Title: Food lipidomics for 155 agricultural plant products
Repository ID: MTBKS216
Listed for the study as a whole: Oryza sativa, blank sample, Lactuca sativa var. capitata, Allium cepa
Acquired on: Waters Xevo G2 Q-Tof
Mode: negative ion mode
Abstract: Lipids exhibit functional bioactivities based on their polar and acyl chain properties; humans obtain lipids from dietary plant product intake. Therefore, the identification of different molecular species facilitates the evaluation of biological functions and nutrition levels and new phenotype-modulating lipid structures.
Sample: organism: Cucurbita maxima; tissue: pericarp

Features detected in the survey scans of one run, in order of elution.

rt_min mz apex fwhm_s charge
11.62 699.5032 2.9e2 3 -
11.62 195.8171 2.7e2 3 -
11.62 754.4332 6.4e2 2 -
11.62 692.4534 3.5e2 3 -
11.62 160.8446 2.8e2 3 -
11.62 146.9692 2.1e2 4 -
11.62 134.0349 3.1e2 2 -
11.63 672.4727 5.9e2 2 -
11.63 324.7139 2.7e2 1 -
11.63 769.4464 2.2e2 2 -
11.63 698.4937 2.9e2 3 -
11.64 732.4512 2.4e2 3 -
11.64 938.5439 2.2e2 2 -
11.64 120.0580 2.0e2 2 -
11.65 694.4480 2.7e2 4 -
11.65 182.8350 3.4e2 2 -
11.65 136.0543 3.2e2 2 -
11.65 737.4378 2.3e2 4 -
11.65 789.4104 1.9e2 2 -
11.66 691.4315 6.8e2 2 -
11.67 127.0506 4.5e2 1 -
11.67 672.4776 3.3e2 2 -
11.67 320.7128 2.7e2 2 -
11.67 695.4705 7.2e2 4 1
11.67 322.7135 3.9e2 3 -
11.68 697.4839 5.3e2 5 -
11.68 324.7203 2.1e2 2 -
11.69 691.4399 7.2e2 2 -
11.69 755.4292 3.8e2 3 -
11.69 197.8098 6.0e2 5 -
11.69 187.9470 2.7e2 2 -
11.70 767.4311 1.9e2 3 -
11.70 322.7200 3.7e2 3 -
11.70 727.4129 2.2e2 1 -
11.71 673.4796 3.2e2 3 -
11.72 691.4443 7.0e2 4 -
11.72 106.0429 3.3e2 4 -
11.72 145.0498 2.2e2 2 -
11.73 162.8420 2.1e2 1 -
11.73 699.4955 2.0e2 3 -
11.73 697.4890 3.5e2 3 -
11.73 769.4230 2.3e2 2 -
11.74 199.8044 5.0e2 1 -
11.74 767.4146 2.5e2 4 -
11.74 754.4281 2.4e2 3 -
11.74 791.4169 1.8e2 3 -
11.74 320.7210 6.1e2 2 -
11.74 123.0565 3.2e2 2 -
11.74 696.4724 2.1e2 3 -
11.75 139.0092 3.0e2 2 -
11.75 737.4463 2.4e2 2 -
11.75 130.0420 2.1e2 3 -
11.75 120.0545 2.1e2 2 -
11.75 201.9614 1.9e2 2 -
11.76 734.4505 3.0e2 2 -
11.76 221.8440 2.1e2 2 -
11.77 100.9345 3.6e2 1 -
11.78 288.7529 2.1e2 1 -
11.79 937.5425 2.1e2 2 -
11.80 324.7100 2.9e2 2 -
11.80 146.8751 4.9e2 2 -
11.80 197.8067 4.8e2 5 -
11.80 195.8120 4.7e2 2 -
11.80 142.8833 4.2e2 4 -
11.80 120.0560 3.1e2 2 -
11.81 146.9669 2.7e2 2 -
11.82 756.4466 2.8e2 1 -
11.82 148.0510 2.0e2 3 -
11.82 699.4849 3.2e2 1 -
11.83 144.8808 5.8e2 6 -
11.83 693.4413 6.6e2 5 -
11.84 692.4358 4.0e2 2 -
11.84 755.4380 3.0e2 2 -
11.85 699.5014 1.9e2 2 -
11.85 694.4581 4.8e2 1 -
11.85 137.0290 2.3e2 3 -
11.86 195.8080 4.8e2 2 -
11.86 127.0524 3.2e2 2 -
11.86 182.8386 2.0e2 2 -
11.86 187.9425 2.5e2 2 -
11.87 158.9769 2.6e2 3 -
11.87 485.2870 2.4e2 4 -
11.87 767.4340 1.8e2 3 -
11.87 692.4488 3.8e2 2 -
11.87 139.0067 2.8e2 2 -
11.88 322.7148 6.4e2 1 -
11.88 123.0596 2.8e2 2 -
11.88 100.9314 3.6e2 3 -
11.88 219.8487 3.0e2 3 -
11.89 157.9322 2.8e2 2 -
11.89 144.8824 3.9e2 6 -
11.89 138.0258 3.3e2 1 -
11.89 119.9470 2.1e2 3 -
11.90 428.6330 1.8e2 2 -
11.90 432.6230 2.5e2 2 -
11.90 112.9977 1.9e2 7 -
11.90 124.0518 3.0e2 4 -
11.90 139.0065 2.0e2 2 -
11.91 199.8033 5.0e2 1 -
11.91 136.0489 4.7e2 1 -
